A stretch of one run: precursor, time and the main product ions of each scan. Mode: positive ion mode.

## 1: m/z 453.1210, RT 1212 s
ion at 98.9565, 20 | ion at 111.1326, 10 | ion at 113.0713, 6 | ion at 125.0432, 5 | ion at 126.9869, 8 | ion at 138.9792, 4 | ion at 141.0875, 8 | ion at 152.9058, 3 | ion at 155.0798, 15 | ion at 167.1247, 3 | ion at 169.1726, 5 | ion at 172.9787, 83 | ion at 174.0174, 2 | ion at 183.1142, 4 | ion at 211.0545, 3 | ion at 355.0226, 100 | ion at 356.1163, 16 | ion at 435.2994, 4 | ion at 436.1476, 2.

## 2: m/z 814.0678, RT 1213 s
ion at 453.0571, 5 | ion at 473.3076, 3 | ion at 475.1658, 9 | ion at 535.2407, 3 | ion at 536.3865, 2 | ion at 537.1800, 12 | ion at 538.2859, 5 | ion at 539.1705, 30 | ion at 540.1203, 12 | ion at 541.1866, 2 | ion at 735.3636, 4 | ion at 794.6572, 7 | ion at 795.3223, 34 | ion at 796.2187, 30 | ion at 797.2734, 100 | ion at 811.3185, 4 | ion at 812.3971, 3.

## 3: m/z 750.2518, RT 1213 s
ion at 194.8829, 3 | ion at 366.1903, 3 | ion at 367.1135, 3 | ion at 368.2828, 100 | ion at 406.1215, 4 | ion at 473.1918, 7 | ion at 475.0933, 34 | ion at 476.1790, 6 | ion at 663.2042, 3 | ion at 730.2661, 3 | ion at 731.1263, 6 | ion at 732.1971, 6 | ion at 733.2201, 65 | ion at 748.2822, 11.

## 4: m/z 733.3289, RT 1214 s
ion at 154.9725, 3 | ion at 168.9403, 3 | ion at 172.9594, 5 | ion at 197.1938, 2 | ion at 211.0100, 3 | ion at 301.1619, 2 | ion at 337.1612, 4 | ion at 339.0894, 31 | ion at 340.1000, 6 | ion at 355.0896, 10 | ion at 357.1281, 79 | ion at 358.1529, 14 | ion at 435.1299, 12 | ion at 436.2406, 2 | ion at 453.0239, 100 | ion at 454.0904, 19 | ion at 635.1982, 7 | ion at 636.3217, 3.

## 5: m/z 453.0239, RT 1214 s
ion at 99.0648, 24 | ion at 111.1308, 16 | ion at 113.1271, 7 | ion at 123.1370, 2 | ion at 125.1446, 9 | ion at 126.9948, 7 | ion at 140.9180, 6 | ion at 153.0488, 6 | ion at 155.0875, 6 | ion at 166.9788, 2 | ion at 169.1448, 5 | ion at 172.8954, 100 | ion at 197.0261, 5 | ion at 211.0410, 4 | ion at 224.9698, 3 | ion at 299.1160, 3 | ion at 337.1678, 3 | ion at 355.0686, 78 | ion at 356.1108, 15 | ion at 435.0418, 8.

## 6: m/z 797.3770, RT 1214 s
ion at 172.9357, 3 | ion at 343.1517, 3 | ion at 345.2524, 5 | ion at 355.1198, 5 | ion at 401.2770, 6 | ion at 453.0673, 100 | ion at 454.1315, 19 | ion at 591.0721, 4 | ion at 647.1245, 3 | ion at 685.1876, 3 | ion at 699.3528, 13 | ion at 700.3478, 6 | ion at 741.3154, 4.

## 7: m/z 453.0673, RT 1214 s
ion at 98.9025, 21 | ion at 111.0932, 14 | ion at 113.0206, 6 | ion at 125.1473, 9 | ion at 127.0843, 6 | ion at 139.0973, 5 | ion at 141.0335, 7 | ion at 153.0404, 4 | ion at 155.0001, 11 | ion at 169.0781, 3 | ion at 172.9852, 81 | ion at 183.0458, 5 | ion at 197.0266, 5 | ion at 210.8092, 4 | ion at 224.8166, 2 | ion at 355.0739, 100 | ion at 356.1705, 18 | ion at 435.1314, 8.

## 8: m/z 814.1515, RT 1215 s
ion at 194.9685, 4 | ion at 453.1212, 3 | ion at 469.1320, 2 | ion at 473.2265, 5 | ion at 475.2190, 9 | ion at 537.0976, 11 | ion at 538.1565, 6 | ion at 539.2005, 25 | ion at 540.0728, 9 | ion at 541.0740, 2 | ion at 735.4539, 2 | ion at 794.3209, 3 | ion at 795.2503, 26 | ion at 796.1644, 33 | ion at 797.2839, 100 | ion at 811.4256, 6.

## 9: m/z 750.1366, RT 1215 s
ion at 194.9493, 2 | ion at 365.0077, 3 | ion at 366.2361, 4 | ion at 368.1649, 100 | ion at 406.0574, 4 | ion at 473.1666, 9 | ion at 475.1485, 47 | ion at 476.1318, 8 | ion at 477.1444, 2 | ion at 663.2963, 3 | ion at 671.2794, 2 | ion at 730.0874, 2 | ion at 731.1647, 13 | ion at 732.3224, 6 | ion at 733.2775, 69 | ion at 747.7000, 2 | ion at 748.3048, 12.

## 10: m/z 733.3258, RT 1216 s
ion at 154.8819, 3 | ion at 168.8070, 2 | ion at 172.9471, 5 | ion at 182.9606, 3 | ion at 196.9298, 4 | ion at 210.9199, 2 | ion at 337.1770, 5 | ion at 339.0594, 32 | ion at 340.1730, 6 | ion at 355.0456, 11 | ion at 356.4302, 9 | ion at 357.1120, 71 | ion at 358.1690, 16 | ion at 435.2172, 11 | ion at 453.1500, 100 | ion at 454.1132, 17 | ion at 635.3885, 6 | ion at 636.2250, 2.

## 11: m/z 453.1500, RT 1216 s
ion at 99.0273, 31 | ion at 111.0651, 10 | ion at 113.1348, 4 | ion at 125.1236, 10 | ion at 127.1415, 8 | ion at 139.0292, 6 | ion at 141.1429, 4 | ion at 155.0436, 18 | ion at 167.0148, 6 | ion at 169.1977, 5 | ion at 172.9477, 100 | ion at 173.9831, 5 | ion at 183.0096, 12 | ion at 197.1307, 2 | ion at 209.0002, 3 | ion at 210.9789, 3 | ion at 299.3590, 3 | ion at 355.0657, 99 | ion at 356.1252, 25 | ion at 435.1187, 9.

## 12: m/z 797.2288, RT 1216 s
ion at 172.9473, 4 | ion at 343.2343, 5 | ion at 345.2452, 5 | ion at 355.0422, 4 | ion at 401.2087, 5 | ion at 453.0724, 100 | ion at 454.1130, 16 | ion at 591.1190, 3 | ion at 647.0580, 3 | ion at 685.2125, 3 | ion at 699.4393, 13 | ion at 700.4500, 6 | ion at 741.2604, 5.

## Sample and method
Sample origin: Natronocalculus amylovorans
Instrument: LTQ XL
Study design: Intact polar lipids of halo(alkali)philic archaea from hypersaline lakes were profiled, one run per strain. The design is a survey of lipid composition across species, with no experimental treatment.
Sample: setting: hypersaline lake isolate; material: archaeal biomass lipid extract
Title: Lipidome of archaea From Hypersaline Lakes2
Tags: amylolytic natronoarchaea, sulfur-respiring haloarchaea, hypersaline lakes, lipids, archaea
